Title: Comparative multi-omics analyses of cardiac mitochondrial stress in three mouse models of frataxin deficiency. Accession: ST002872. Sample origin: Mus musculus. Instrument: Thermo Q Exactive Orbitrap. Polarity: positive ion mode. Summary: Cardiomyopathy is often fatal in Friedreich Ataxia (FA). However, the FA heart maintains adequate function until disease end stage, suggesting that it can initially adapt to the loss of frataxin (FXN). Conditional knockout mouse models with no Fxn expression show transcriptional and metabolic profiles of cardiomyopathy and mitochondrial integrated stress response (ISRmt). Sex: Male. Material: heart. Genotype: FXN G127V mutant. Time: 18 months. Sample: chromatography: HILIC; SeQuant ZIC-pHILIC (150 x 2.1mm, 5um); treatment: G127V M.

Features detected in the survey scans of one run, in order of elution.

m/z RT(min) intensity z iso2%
301.093 9.85 4.6e4 - -
547.268 9.87 2.4e5 - -
432.163 9.87 1.8e5 - -
361.114 9.87 1.6e5 - -
798.914 9.87 1.4e5 - -
87.055 9.87 8.8e4 - -
675.329 9.87 7.9e4 - -
694.303 9.87 6.4e4 - -
184.073 9.89 1.4e5 - -
279.094 9.89 1.2e5 - -
929.484 9.89 1.2e5 - -
259.107 9.89 7.0e4 - -
651.319 9.91 2.8e5 - -
520.250 9.91 2.6e5 - -
177.075 9.91 2.1e5 - -
114.055 9.91 1.6e5 - -
578.417 9.91 1.5e5 - -
139.018 9.91 1.3e5 - -
263.123 9.91 1.2e5 - -
667.843 9.91 4.5e4 - -
918.995 9.93 2.3e5 2 -
787.925 9.93 2.0e5 - -
128.107 9.93 1.2e5 - -
149.071 9.93 1.1e5 - -
806.398 9.93 1.0e5 - -
798.413 9.95 2.1e5 - -
679.339 9.95 1.5e5 - -
417.201 9.95 1.4e5 - -
740.862 9.95 1.4e5 - -
84.057 9.95 4.2e4 - -
230.045 9.97 2.1e5 - -
863.948 9.97 2.0e5 2 -
214.067 9.97 1.6e5 - -
667.341 9.97 1.4e5 - -
285.116 9.97 1.3e5 - -
128.143 9.97 1.1e5 - -
609.794 9.99 1.6e5 - -
684.203 9.99 5.4e4 - -
132.446 10.01 2.2e5 - -
263.165 10.03 2.2e5 - -
